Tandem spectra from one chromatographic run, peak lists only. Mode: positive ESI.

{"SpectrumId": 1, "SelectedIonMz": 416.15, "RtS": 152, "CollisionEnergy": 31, "data": [[398.99, 100], [343.15, 4]]}

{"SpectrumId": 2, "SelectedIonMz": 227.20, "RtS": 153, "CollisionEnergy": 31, "data": [[209.15, 100], [100.22, 6], [210.29, 3], [117.12, 2]]}

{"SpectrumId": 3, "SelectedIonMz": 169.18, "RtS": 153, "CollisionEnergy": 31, "data": [[151.11, 100], [152.13, 3]]}

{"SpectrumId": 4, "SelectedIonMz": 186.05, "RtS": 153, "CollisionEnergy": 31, "data": [[169.07, 100], [110.10, 72], [167.05, 63], [168.11, 36], [170.12, 20], [157.17, 18], [140.15, 18], [139.12, 16], [126.14, 14], [111.08, 11], [142.97, 11], [158.12, 9], [123.08, 8], [112.10, 8], [150.97, 6], [141.26, 6], [154.13, 6], [149.26, 5], [153.11, 4], [138.10, 4], [95.15, 4], [120.06, 3], [85.08, 3], [124.98, 3], [127.10, 3], [130.17, 2], [159.15, 2], [77.10, 2]]}

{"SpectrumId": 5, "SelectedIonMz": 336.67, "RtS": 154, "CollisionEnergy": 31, "data": [[295.13, 100], [278.14, 17], [319.15, 13], [310.18, 11], [318.19, 9], [290.12, 8], [309.18, 8], [294.17, 7], [291.25, 6], [132.09, 5], [308.09, 5], [292.29, 5], [265.98, 5], [320.19, 5], [305.24, 4], [293.32, 4], [212.09, 4], [188.14, 4], [162.15, 3], [321.25, 3], [137.09, 3], [304.29, 3], [249.14, 3], [328.12, 3], [306.20, 3], [307.06, 3], [270.10, 3], [273.15, 2]]}

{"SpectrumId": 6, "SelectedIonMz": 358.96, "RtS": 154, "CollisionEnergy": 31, "data": [[191.09, 100], [190.10, 85], [341.22, 28], [342.17, 20], [329.11, 16], [330.17, 11], [194.12, 6], [359.16, 5], [328.16, 5], [340.26, 4]]}

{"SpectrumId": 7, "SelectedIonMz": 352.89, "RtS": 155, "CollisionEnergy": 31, "data": [[311.14, 100], [215.97, 65], [213.99, 64], [294.06, 45], [215.00, 38], [335.11, 25], [202.09, 24], [334.14, 20], [162.21, 16], [231.87, 14], [217.07, 13], [123.19, 12], [308.29, 12], [213.19, 11], [312.15, 11], [332.98, 10], [322.16, 10], [324.26, 9], [234.04, 8], [306.21, 8], [295.18, 7], [325.37, 7], [282.11, 7], [212.18, 7], [343.28, 6], [230.13, 5], [122.18, 5], [233.10, 5]]}

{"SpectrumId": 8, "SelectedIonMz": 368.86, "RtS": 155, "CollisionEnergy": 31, "data": [[185.14, 100], [341.21, 33], [339.07, 18], [324.24, 17], [338.14, 14], [281.07, 12], [323.18, 10], [324.97, 6], [361.75, 6], [337.13, 6], [360.27, 6], [184.21, 5], [310.18, 5], [351.16, 5], [349.23, 4], [110.14, 4], [342.24, 4], [340.08, 4], [350.19, 3], [346.23, 3], [326.26, 3], [307.38, 3], [252.08, 3], [300.23, 3], [156.04, 3], [352.32, 3], [358.86, 2], [298.97, 2]]}

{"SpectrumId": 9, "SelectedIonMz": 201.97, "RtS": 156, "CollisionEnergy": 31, "data": [[159.03, 100], [184.06, 21], [160.18, 19], [185.03, 15], [183.15, 11], [142.20, 8], [128.81, 6], [156.14, 5], [143.24, 5], [174.03, 4], [111.18, 4], [110.23, 3], [155.11, 3], [102.11, 3], [157.23, 2], [144.22, 2]]}

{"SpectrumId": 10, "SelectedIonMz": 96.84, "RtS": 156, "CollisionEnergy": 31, "data": [[69.14, 100], [79.07, 70], [55.25, 60]]}

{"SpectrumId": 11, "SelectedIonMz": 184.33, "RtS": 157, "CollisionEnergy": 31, "data": [[110.10, 100], [167.19, 30], [109.18, 10], [166.21, 3]]}

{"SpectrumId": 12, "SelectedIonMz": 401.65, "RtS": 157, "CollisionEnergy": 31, "data": [[385.13, 100], [384.16, 92], [373.07, 59], [356.23, 45], [358.10, 44], [360.10, 43], [357.23, 40], [383.51, 23], [309.14, 21], [363.28, 20], [283.23, 18], [387.36, 15], [381.48, 15], [343.34, 15], [379.80, 15], [341.20, 14], [393.75, 13], [379.04, 13], [326.30, 13], [253.83, 13], [268.22, 11], [194.12, 11], [245.30, 11], [370.35, 11], [324.07, 10], [374.62, 10], [329.23, 9], [344.19, 9]]}

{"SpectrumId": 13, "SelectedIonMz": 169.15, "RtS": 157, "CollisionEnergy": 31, "data": [[151.10, 100], [150.09, 20]]}

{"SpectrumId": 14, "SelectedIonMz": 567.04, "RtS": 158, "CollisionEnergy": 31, "data": [[511.54, 100], [515.92, 12], [558.20, 8], [205.01, 8], [333.16, 7], [177.16, 6], [557.40, 2], [483.88, 2], [480.75, 2]]}

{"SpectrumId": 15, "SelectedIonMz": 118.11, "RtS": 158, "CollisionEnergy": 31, "data": [[72.16, 100]]}

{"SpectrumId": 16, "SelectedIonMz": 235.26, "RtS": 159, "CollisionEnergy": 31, "data": [[86.13, 100], [87.18, 4]]}

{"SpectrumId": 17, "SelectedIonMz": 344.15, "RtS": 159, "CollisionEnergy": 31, "data": [[327.19, 100]]}

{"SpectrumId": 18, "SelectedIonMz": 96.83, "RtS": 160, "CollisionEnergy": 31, "data": [[79.15, 100], [69.07, 87], [55.06, 40], [67.28, 5], [97.22, 4]]}

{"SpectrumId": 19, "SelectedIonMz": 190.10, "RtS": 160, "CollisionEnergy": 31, "data": [[171.99, 100], [190.05, 25], [173.07, 10], [144.16, 8]]}

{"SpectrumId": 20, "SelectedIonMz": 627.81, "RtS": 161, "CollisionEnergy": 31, "data": [[618.87, 100], [556.57, 42], [614.33, 32], [430.04, 31], [606.90, 31], [558.13, 25], [465.28, 23], [582.30, 21], [566.91, 20], [201.15, 19], [384.19, 17], [602.76, 17], [578.91, 13], [569.11, 12], [385.17, 12], [612.48, 11], [604.80, 11], [511.41, 11], [615.07, 11], [431.19, 10], [540.26, 9], [229.01, 9], [610.14, 9], [514.41, 8], [576.15, 8], [402.31, 8], [561.89, 8], [585.39, 8]]}

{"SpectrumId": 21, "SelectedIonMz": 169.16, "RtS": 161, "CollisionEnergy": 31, "data": [[151.11, 100], [150.20, 20], [152.09, 3]]}

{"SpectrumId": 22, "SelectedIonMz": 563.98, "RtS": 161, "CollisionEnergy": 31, "data": [[510.89, 100], [504.97, 85], [555.23, 56], [543.79, 52], [462.12, 48], [538.97, 46], [312.45, 44], [552.09, 40], [425.81, 32], [467.91, 28], [237.24, 27], [538.06, 26], [417.08, 23], [503.12, 20], [502.26, 20], [473.80, 19], [462.86, 19], [482.44, 18], [511.55, 17], [425.06, 16], [336.28, 13], [528.82, 11], [418.03, 11], [468.66, 10], [431.20, 10], [297.15, 10], [481.57, 10], [523.21, 9]]}

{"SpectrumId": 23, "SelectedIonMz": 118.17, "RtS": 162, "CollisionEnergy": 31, "data": [[72.10, 100]]}

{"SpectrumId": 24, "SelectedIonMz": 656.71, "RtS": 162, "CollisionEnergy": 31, "data": [[644.92, 100], [595.50, 27], [647.60, 12], [643.18, 10], [644.26, 7], [623.57, 7], [622.94, 7], [591.20, 5], [636.63, 5], [245.14, 5], [546.20, 4], [563.12, 4], [569.43, 4], [630.08, 4], [586.57, 4], [627.89, 3], [639.43, 3], [416.21, 3], [638.45, 3], [518.34, 2], [564.22, 2], [535.18, 2], [632.97, 2], [545.09, 2]]}

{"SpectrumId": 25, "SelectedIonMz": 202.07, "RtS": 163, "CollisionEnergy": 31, "data": [[156.03, 100], [155.09, 27], [185.00, 9], [157.07, 5], [154.07, 4], [184.01, 3]]}

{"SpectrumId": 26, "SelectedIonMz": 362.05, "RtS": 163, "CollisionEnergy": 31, "data": [[344.10, 100]]}

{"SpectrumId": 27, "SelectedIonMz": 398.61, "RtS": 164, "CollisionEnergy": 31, "data": [[352.32, 100], [246.02, 75], [244.02, 73], [379.24, 51], [334.05, 48], [264.00, 45], [353.63, 40], [315.86, 37], [290.10, 36], [354.31, 34], [295.18, 33], [308.17, 26], [380.32, 25], [245.06, 24], [333.28, 22], [293.39, 21], [263.09, 19], [250.06, 19], [332.20, 18], [383.40, 18], [389.74, 18], [248.25, 17], [344.12, 17], [340.11, 17], [179.93, 16], [191.09, 16], [298.12, 15], [301.40, 14]]}

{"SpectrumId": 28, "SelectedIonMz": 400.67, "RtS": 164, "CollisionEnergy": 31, "data": [[200.03, 100], [202.05, 73], [201.12, 31], [154.03, 10], [156.09, 8], [155.16, 2], [383.16, 2]]}

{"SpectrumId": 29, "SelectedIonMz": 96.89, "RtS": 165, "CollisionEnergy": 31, "data": [[79.14, 100], [68.90, 50], [55.12, 46], [68.11, 17]]}

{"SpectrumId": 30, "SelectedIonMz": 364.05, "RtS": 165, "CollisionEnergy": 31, "data": [[346.11, 100], [345.19, 58]]}

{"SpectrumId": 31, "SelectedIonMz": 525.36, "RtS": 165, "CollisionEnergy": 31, "data": [[483.89, 100], [511.54, 74], [514.73, 22], [245.02, 21], [476.60, 18], [515.61, 17], [217.11, 12], [427.50, 7], [319.17, 6], [502.31, 5], [479.45, 5], [473.07, 5], [495.22, 5], [181.11, 4], [506.64, 4], [416.16, 4], [512.39, 3], [218.12, 3], [337.26, 3], [246.08, 2], [323.28, 2], [359.07, 2], [368.06, 2], [199.20, 2], [156.13, 2], [518.11, 2], [498.85, 2], [398.00, 2]]}

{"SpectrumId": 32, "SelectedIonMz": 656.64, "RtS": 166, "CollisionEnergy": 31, "data": [[644.82, 100], [595.56, 24], [643.34, 10], [647.44, 9], [623.21, 8], [591.05, 6], [563.12, 5], [636.65, 5], [245.16, 5], [638.67, 4], [630.06, 4], [627.69, 4], [416.23, 3], [546.13, 3], [586.72, 3], [619.29, 3], [528.15, 2]]}

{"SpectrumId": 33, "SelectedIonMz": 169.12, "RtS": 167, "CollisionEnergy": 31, "data": [[151.12, 100], [150.19, 24], [152.09, 5]]}

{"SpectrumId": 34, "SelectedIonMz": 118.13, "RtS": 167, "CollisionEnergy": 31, "data": [[72.08, 100]]}

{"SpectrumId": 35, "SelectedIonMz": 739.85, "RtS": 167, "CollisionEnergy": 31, "data": [[644.85, 100], [674.24, 92], [681.71, 44], [669.74, 25], [687.47, 23], [664.21, 22], [235.18, 18], [263.05, 16], [698.89, 15], [682.61, 15], [675.33, 12], [569.23, 10], [720.53, 8], [699.79, 7], [449.20, 7], [692.37, 7], [578.26, 7], [724.40, 7], [700.91, 7], [627.91, 6], [670.45, 5], [606.33, 5], [705.88, 5], [656.66, 4], [334.08, 4], [623.18, 4], [638.58, 4], [703.14, 4]]}

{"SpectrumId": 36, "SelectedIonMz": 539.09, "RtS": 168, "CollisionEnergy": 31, "data": [[377.21, 100]]}

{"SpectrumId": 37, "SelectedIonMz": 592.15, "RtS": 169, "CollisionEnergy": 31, "data": [[483.79, 100], [511.46, 29], [263.04, 29], [235.18, 28], [484.55, 25], [448.78, 21], [512.83, 17], [426.15, 15], [552.65, 14], [566.79, 14], [503.92, 10], [559.47, 9], [434.62, 9], [426.87, 9], [457.39, 9], [578.44, 8], [440.20, 8], [569.95, 7], [569.12, 7], [512.08, 6], [504.78, 5], [264.05, 5], [515.75, 5], [582.01, 5], [562.68, 5], [513.90, 4], [435.38, 4], [449.81, 4]]}

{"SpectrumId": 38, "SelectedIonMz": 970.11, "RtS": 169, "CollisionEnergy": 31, "data": [[944.13, 100], [940.30, 48], [929.49, 38], [926.33, 30], [930.20, 27], [947.21, 24], [957.61, 20], [959.49, 19], [936.88, 17], [943.28, 12], [924.21, 12], [958.50, 10], [933.48, 10], [900.41, 10], [941.38, 9], [938.00, 9], [925.41, 9], [916.62, 8], [922.73, 8], [956.54, 8], [955.53, 8], [927.13, 8], [950.92, 8], [914.44, 8], [953.70, 7], [894.20, 7], [920.76, 6], [917.40, 6]]}

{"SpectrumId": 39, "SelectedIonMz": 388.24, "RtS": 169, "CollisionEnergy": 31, "data": [[371.21, 100]]}

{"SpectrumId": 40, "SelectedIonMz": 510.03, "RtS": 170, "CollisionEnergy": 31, "data": [[454.46, 100], [458.82, 96], [205.04, 28], [177.07, 24], [333.17, 17], [500.98, 11], [449.30, 7], [450.30, 5], [455.84, 4], [459.82, 4], [496.87, 4], [206.07, 3], [493.66, 3], [350.19, 3], [225.29, 3], [334.21, 2], [467.31, 2], [178.14, 2]]}

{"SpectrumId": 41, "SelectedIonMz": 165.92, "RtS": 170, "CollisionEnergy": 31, "data": [[120.14, 100], [132.97, 72], [149.05, 64], [138.09, 62], [135.02, 17], [123.15, 16], [137.07, 14], [134.00, 13], [148.03, 12], [147.06, 11], [121.12, 9], [119.01, 8], [131.84, 7], [124.12, 4], [105.16, 3], [136.03, 3], [150.96, 3], [109.17, 3], [110.12, 3]]}

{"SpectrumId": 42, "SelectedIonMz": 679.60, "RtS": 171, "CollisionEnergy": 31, "data": [[605.63, 100], [568.71, 27], [667.74, 25], [611.19, 22], [599.66, 19], [606.57, 14], [633.70, 12], [605.01, 9], [550.00, 9], [333.16, 7], [562.94, 6], [205.10, 5], [559.31, 3], [437.35, 3], [611.98, 3], [666.06, 3], [664.04, 2], [581.95, 2]]}

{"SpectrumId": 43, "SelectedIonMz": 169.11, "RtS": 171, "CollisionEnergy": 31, "data": [[151.11, 100], [150.20, 44], [141.24, 2]]}

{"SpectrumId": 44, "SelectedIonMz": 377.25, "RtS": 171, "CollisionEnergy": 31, "data": [[243.09, 100], [359.20, 14], [244.11, 10], [360.28, 3]]}

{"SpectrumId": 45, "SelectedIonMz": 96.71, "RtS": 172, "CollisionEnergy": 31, "data": [[69.10, 100], [79.02, 92], [55.12, 58], [67.12, 21], [97.07, 3], [68.02, 3]]}

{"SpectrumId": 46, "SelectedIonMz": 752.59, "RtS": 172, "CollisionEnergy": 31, "data": [[725.28, 100], [719.65, 80], [733.54, 80], [671.37, 78], [740.33, 78], [734.79, 77], [736.81, 75], [732.02, 72], [668.91, 70], [742.70, 60], [550.50, 44], [679.56, 41], [706.49, 40], [685.72, 39], [705.79, 38], [724.17, 38], [691.47, 36], [592.77, 35], [730.60, 35], [708.28, 33], [595.36, 33], [349.11, 32], [627.60, 31], [717.03, 31], [694.35, 30], [681.60, 30], [501.56, 29], [727.50, 29]]}

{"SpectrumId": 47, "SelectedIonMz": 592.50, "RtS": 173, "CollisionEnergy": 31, "data": [[559.32, 100], [579.20, 36], [583.43, 35], [531.34, 21], [244.99, 17], [563.20, 8], [483.85, 8], [217.09, 6], [416.14, 6], [526.87, 5], [553.28, 5], [527.84, 5], [546.19, 4], [536.06, 4], [545.19, 3], [359.20, 3], [181.11, 3], [535.22, 3], [584.20, 3], [580.35, 2], [341.05, 2], [500.16, 2], [185.16, 2]]}

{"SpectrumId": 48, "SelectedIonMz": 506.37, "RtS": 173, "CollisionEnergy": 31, "data": [[455.32, 100], [450.91, 92], [205.02, 25], [177.08, 22], [333.14, 14], [497.62, 11], [488.45, 3], [451.95, 3], [350.10, 3], [445.70, 2], [449.40, 2], [206.16, 2], [492.56, 2], [178.17, 2], [446.72, 2], [495.05, 2], [462.95, 2], [456.79, 2]]}

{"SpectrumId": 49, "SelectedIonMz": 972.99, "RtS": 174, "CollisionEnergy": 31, "data": [[946.91, 100], [932.52, 49], [942.94, 48], [960.21, 33], [928.98, 31], [950.14, 30], [943.70, 30], [962.23, 30], [939.52, 29], [900.24, 20], [956.96, 18], [946.24, 18], [958.68, 18], [944.53, 18], [906.84, 18], [933.53, 17], [919.20, 15], [920.00, 13], [940.57, 13], [949.40, 13], [929.94, 13], [931.85, 12], [961.21, 11], [937.71, 11], [926.14, 11], [925.19, 11], [930.74, 10], [923.24, 10]]}

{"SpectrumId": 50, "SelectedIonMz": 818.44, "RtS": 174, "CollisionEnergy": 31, "data": [[768.50, 100], [793.44, 51], [644.65, 47], [755.59, 42], [794.11, 19], [805.06, 18], [681.54, 17], [559.31, 17], [736.48, 15], [763.57, 13], [577.24, 12], [377.27, 11], [630.26, 10], [764.53, 10], [478.30, 9], [687.39, 9], [560.25, 9], [767.86, 8], [645.37, 7], [460.09, 7], [542.19, 7], [795.76, 6], [648.38, 5], [278.13, 5], [756.54, 5], [613.18, 5], [762.57, 5], [759.61, 5]]}

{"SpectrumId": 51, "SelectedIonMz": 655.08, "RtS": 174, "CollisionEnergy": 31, "data": [[644.83, 100], [483.86, 16], [577.21, 10], [595.51, 9], [614.97, 8], [559.15, 7], [566.86, 6], [478.21, 5], [560.14, 5], [201.07, 4], [627.92, 4], [643.93, 4], [638.64, 4], [622.92, 4], [631.41, 4], [377.24, 4], [552.92, 3], [630.24, 3], [612.02, 3], [578.29, 3], [591.17, 3], [511.34, 3], [623.84, 2], [613.15, 2], [642.59, 2], [569.68, 2], [460.27, 2], [278.14, 2]]}

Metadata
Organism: Rattus norvegicus
Acquired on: Thermo Q Exactive Orbitrap
Study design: Study of cerebral metabolite pools in rat brain after acute cocaine injection and after withdrawal following repeated cocaine, compared with controls.
Run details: method: positive mode, reversed phase C18-PFP; material: brain tissue; chromatography: Reversed phase; ACE Excel 2 C18-PFP (100 x 2.1mm, 2um)
Title: Cocaine administration and withdrawal
Repository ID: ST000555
